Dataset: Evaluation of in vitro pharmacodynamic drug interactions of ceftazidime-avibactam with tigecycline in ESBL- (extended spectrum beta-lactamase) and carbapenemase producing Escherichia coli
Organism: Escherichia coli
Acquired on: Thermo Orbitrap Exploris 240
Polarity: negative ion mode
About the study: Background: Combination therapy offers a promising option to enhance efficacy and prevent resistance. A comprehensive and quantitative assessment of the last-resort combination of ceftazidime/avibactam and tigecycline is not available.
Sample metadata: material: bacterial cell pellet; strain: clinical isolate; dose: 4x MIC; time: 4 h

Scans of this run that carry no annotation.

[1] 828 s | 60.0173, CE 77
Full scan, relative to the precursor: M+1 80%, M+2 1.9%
# m/z I(rel)
60.0173 999

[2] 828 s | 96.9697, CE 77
# m/z I(rel)
96.9698 269
79.9576 137
78.9592 999
76.9704 67
63.0293 38

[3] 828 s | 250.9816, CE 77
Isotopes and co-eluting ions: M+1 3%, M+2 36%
# m/z I(rel)
120.8782 875
119.1785 835
91.3334 999
53.7246 885

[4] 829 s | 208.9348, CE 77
# m/z I(rel)
113.1562 999
69.4458 977

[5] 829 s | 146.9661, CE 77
# m/z I(rel)
142.8553 35
129.0196 49
61.9884 999
45.9933 42

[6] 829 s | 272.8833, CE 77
# m/z I(rel)
116.9287 999
99.9263 329
58.4139 199
58.3799 213

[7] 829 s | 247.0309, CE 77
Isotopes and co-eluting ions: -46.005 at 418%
# m/z I(rel)
167.3485 999
157.7240 782
109.1645 740
99.3761 695
96.6221 793
96.5425 889
70.2815 839
65.1452 877
60.5252 862
51.1293 819

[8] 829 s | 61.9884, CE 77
# m/z I(rel)
61.9884 999
45.9935 62

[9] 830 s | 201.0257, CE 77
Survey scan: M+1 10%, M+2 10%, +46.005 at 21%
# m/z I(rel)
157.0349 64
95.2344 47
95.2151 42
91.8439 48
72.4919 44
59.0139 999

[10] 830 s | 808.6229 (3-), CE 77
# m/z I(rel)
1996.3373 503
660.4960 382
214.0720 999

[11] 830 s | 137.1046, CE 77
# m/z I(rel)
137.1047 999
111.0590 109
99.9261 151
70.8868 114

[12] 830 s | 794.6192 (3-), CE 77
# m/z I(rel)
1350.6622 770
890.2237 676
507.3401 814
214.0727 999
206.4847 699

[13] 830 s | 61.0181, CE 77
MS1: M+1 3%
# m/z I(rel)
61.0182 999

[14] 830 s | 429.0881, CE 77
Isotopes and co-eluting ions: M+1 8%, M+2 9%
# m/z I(rel)
362.7048 199
335.9215 224
304.0606 352
272.0885 303
243.0394 277
175.0185 267
160.0080 225
143.0470 526
128.0354 999
97.0417 225

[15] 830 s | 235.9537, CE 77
# m/z I(rel)
229.2049 427
189.6250 482
110.2213 497
91.3745 463
59.0141 999
54.2125 512

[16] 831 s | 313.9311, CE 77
# m/z I(rel)
145.4643 268
141.4313 247
87.5514 252
61.9885 999

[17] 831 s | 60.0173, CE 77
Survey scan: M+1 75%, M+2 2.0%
# m/z I(rel)
60.0173 999

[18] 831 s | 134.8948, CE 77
# m/z I(rel)
134.8948 999
109.0471 14
99.9259 137

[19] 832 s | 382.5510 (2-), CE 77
# m/z I(rel)
549.3043 595
456.5515 644
334.8324 583
266.9773 650
134.0477 999
111.3940 553

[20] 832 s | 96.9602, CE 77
# m/z I(rel)
96.9605 580
79.9576 114
78.9592 999
76.9703 54

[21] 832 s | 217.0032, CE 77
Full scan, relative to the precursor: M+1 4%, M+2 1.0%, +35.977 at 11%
# m/z I(rel)
217.0035 126
174.9927 265
125.4821 53
112.2970 59
84.7763 59
71.7268 55
70.7148 56
66.4153 61
59.0138 999
53.7343 53

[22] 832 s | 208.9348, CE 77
# m/z I(rel)
159.9909 999
112.5076 936
59.7131 920

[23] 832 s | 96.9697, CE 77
# m/z I(rel)
96.9697 242
79.9577 174
78.9592 999

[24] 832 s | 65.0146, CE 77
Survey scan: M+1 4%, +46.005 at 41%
# m/z I(rel)
65.0146 999
52.4591 49

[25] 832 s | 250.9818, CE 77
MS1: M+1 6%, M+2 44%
# m/z I(rel)
109.3375 964
94.5552 900
76.4619 899
74.7396 983
62.6867 928
58.4541 999
50.5397 832

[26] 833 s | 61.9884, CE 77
# m/z I(rel)
61.9884 999
45.9935 65

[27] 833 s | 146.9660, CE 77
# m/z I(rel)
129.0194 57
67.2209 50
66.2084 51
61.9884 999
52.6389 50
49.7546 54
47.5641 59
41.4703 46

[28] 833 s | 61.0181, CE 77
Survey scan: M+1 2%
# m/z I(rel)
61.0181 999

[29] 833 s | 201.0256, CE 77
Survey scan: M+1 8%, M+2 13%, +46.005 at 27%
# m/z I(rel)
201.0263 53
197.4409 48
165.6828 45
157.0360 96
121.4400 46
59.0139 999

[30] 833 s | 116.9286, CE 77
# m/z I(rel)
116.9288 999
99.9259 414
86.9461 23
73.0296 178
